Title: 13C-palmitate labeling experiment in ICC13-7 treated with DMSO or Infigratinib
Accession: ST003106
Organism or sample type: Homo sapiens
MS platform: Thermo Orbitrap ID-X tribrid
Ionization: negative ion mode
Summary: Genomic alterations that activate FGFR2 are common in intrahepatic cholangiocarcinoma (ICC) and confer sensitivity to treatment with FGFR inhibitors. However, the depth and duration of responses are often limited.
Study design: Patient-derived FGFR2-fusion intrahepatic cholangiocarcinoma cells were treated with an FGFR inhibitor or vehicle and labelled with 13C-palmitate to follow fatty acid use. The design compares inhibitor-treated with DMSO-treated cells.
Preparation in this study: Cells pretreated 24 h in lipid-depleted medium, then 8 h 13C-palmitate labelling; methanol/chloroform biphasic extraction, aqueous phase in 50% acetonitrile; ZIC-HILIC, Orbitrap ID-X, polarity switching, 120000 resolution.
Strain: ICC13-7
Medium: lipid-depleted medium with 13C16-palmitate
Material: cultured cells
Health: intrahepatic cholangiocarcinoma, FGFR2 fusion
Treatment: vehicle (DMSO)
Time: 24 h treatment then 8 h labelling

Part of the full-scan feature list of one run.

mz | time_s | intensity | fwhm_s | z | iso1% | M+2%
116.929 | 70 | 2.8e6 | 6 | 1 | 0 | -
146.966 | 71 | 1.6e6 | 11 | - | - | -
116.929 | 73 | 3.3e6 | 5 | 1 | 0 | -
94.981 | 75 | 2.3e6 | 10 | - | - | -
116.929 | 77 | 3.6e6 | 7 | - | - | -
94.981 | 80 | 2.4e6 | 10 | - | - | -
94.981 | 82 | 2.5e6 | 10 | - | - | -
116.928 | 83 | 3.7e6 | 5 | 1 | 0 | -
134.895 | 85 | 1.7e6 | 7 | 1 | 5 | 41
116.929 | 87 | 4.3e6 | 7 | 1 | 0 | 2
94.981 | 87 | 2.8e6 | 12 | - | - | -
134.895 | 87 | 2.0e6 | 7 | 1 | 4 | 34
116.929 | 89 | 4.9e6 | 7 | 1 | 0 | 2
134.895 | 89 | 2.9e6 | 5 | 1 | 0 | 24
116.929 | 92 | 3.3e6 | 8 | - | - | -
298.943 | 94 | 2.2e6 | 10 | - | - | -
311.168 | 97 | 5.4e8 | 16 | - | - | -
325.184 | 97 | 2.1e8 | 16 | 1 | 15 | 3
313.164 | 97 | 1.7e7 | 16 | 1 | 19 | 2
339.200 | 97 | 7.2e6 | 16 | 1 | 21 | -
323.169 | 97 | 6.4e6 | 13 | 1 | 13 | 25
313.175 | 97 | 6.1e6 | 16 | 1 | 6 | 5
312.168 | 97 | 3.3e6 | 13 | - | - | -
202.081 | 97 | 2.3e6 | 11 | - | - | -
298.152 | 97 | 1.8e6 | 13 | - | - | -
609.329 | 97 | 1.6e6 | 11 | - | - | -
297.153 | 100 | 3.4e8 | 13 | 1 | 15 | 4
309.153 | 100 | 1.3e7 | 16 | 1 | 15 | 23
295.137 | 100 | 9.5e6 | 13 | 1 | 18 | 11
283.137 | 100 | 6.2e6 | 13 | 1 | 18 | -
325.148 | 100 | 2.8e6 | 13 | 1 | 13 | -
311.174 | 100 | 1.6e6 | 20 | - | - | -
327.163 | 102 | 4.5e6 | 15 | 1 | 25 | -
267.106 | 102 | 3.0e6 | 10 | - | - | -
341.179 | 102 | 2.9e6 | 13 | 1 | 17 | -
307.137 | 102 | 2.6e6 | 13 | - | - | -
313.148 | 102 | 2.2e6 | 13 | - | - | -
289.090 | 102 | 2.1e6 | 10 | - | - | -
281.122 | 102 | 1.8e6 | 13 | - | - | -
293.122 | 102 | 1.6e6 | 10 | 1 | 25 | -
283.264 | 105 | 5.3e6 | 12 | 1 | 17 | -
261.059 | 105 | 3.9e6 | 7 | - | - | -
275.075 | 105 | 2.9e6 | 10 | - | - | -
116.929 | 105 | 2.7e6 | 5 | - | - | -
162.982 | 105 | 1.7e6 | 5 | 1 | 1 | -
255.233 | 107 | 3.0e7 | 12 | 1 | 14 | -
293.176 | 107 | 7.5e6 | 12 | 1 | 16 | -
227.202 | 107 | 3.1e6 | 12 | 1 | 16 | -
227.038 | 107 | 2.3e6 | 9 | - | - | -
199.170 | 110 | 7.6e7 | 7 | 1 | 12 | 1
171.139 | 110 | 2.5e6 | 5 | - | - | -
153.023 | 110 | 2.6e7 | 4 | - | - | -
116.928 | 110 | 2.5e6 | 9 | - | - | -
153.023 | 112 | 1.2e8 | 4 | - | - | -
171.139 | 113 | 5.2e6 | 7 | 1 | 10 | -
116.929 | 113 | 3.3e6 | 13 | - | - | -
185.155 | 113 | 1.7e6 | 7 | 1 | 11 | -
153.023 | 114 | 2.7e8 | 6 | 1 | 0 | 6
157.123 | 115 | 3.4e7 | 4 | 1 | 8 | -
154.026 | 115 | 1.4e7 | 5 | 1 | 2 | 5
171.139 | 115 | 5.8e6 | 9 | 1 | 9 | -
153.023 | 116 | 3.7e8 | 6 | 1 | 0 | 4
96.960 | 116 | 1.7e7 | 11 | - | - | -
213.023 | 116 | 2.0e6 | 11 | - | - | -
143.108 | 116 | 1.7e6 | 4 | - | - | -
153.023 | 117 | 2.0e8 | 5 | 1 | 0 | 8
154.026 | 117 | 8.7e6 | 9 | 1 | 2 | 8
154.022 | 117 | 1.9e6 | 11 | 1 | 5 | 38
153.023 | 118 | 3.1e8 | 7 | 1 | 0 | 5
157.123 | 118 | 4.2e7 | 6 | 1 | 9 | -
154.026 | 118 | 1.2e7 | 4 | 1 | 1 | 6
112.986 | 118 | 1.7e6 | 3 | - | - | -
157.123 | 119 | 1.8e7 | 5 | 1 | 20 | -
143.108 | 120 | 7.6e7 | 5 | 1 | 7 | -
157.123 | 120 | 3.0e7 | 10 | 1 | 12 | -
158.127 | 120 | 2.7e6 | 4 | - | - | -
153.023 | 121 | 4.5e7 | 4 | 1 | 4 | 11
143.108 | 121 | 2.6e7 | 5 | - | - | -
157.123 | 121 | 7.8e6 | 7 | - | - | -
153.023 | 122 | 1.2e8 | 4 | 1 | 1 | -
143.108 | 122 | 9.2e7 | 6 | 1 | 0 | -
144.111 | 122 | 7.7e6 | 4 | 1 | 3 | -
112.986 | 122 | 4.3e6 | 4 | 1 | 1 | -
141.092 | 122 | 2.6e6 | 11 | 1 | 8 | 2
171.103 | 122 | 1.9e6 | 6 | - | - | -
116.929 | 123 | 3.8e6 | 6 | - | - | -
145.087 | 125 | 1.6e6 | 12 | 1 | 7 | -
153.023 | 125 | 1.9e7 | 6 | 1 | 6 | -
143.108 | 125 | 1.7e7 | 9 | 1 | 18 | -
143.108 | 127 | 6.1e7 | 8 | 1 | 0 | -
153.023 | 127 | 3.9e7 | 6 | 1 | 3 | -
129.056 | 127 | 2.2e7 | 5 | 1 | 1 | -
153.023 | 128 | 3.1e7 | 7 | 1 | 0 | -
129.056 | 128 | 3.1e7 | 6 | 1 | 1 | -
129.092 | 128 | 1.8e7 | 4 | 1 | 0 | -
112.986 | 128 | 2.3e6 | 6 | - | - | -
130.095 | 128 | 1.7e6 | 6 | 1 | 5 | -
130.059 | 129 | 1.7e6 | 6 | 1 | 3 | -
129.056 | 130 | 3.3e7 | 4 | 1 | 0 | -
153.023 | 130 | 2.8e7 | 6 | 1 | 0 | -
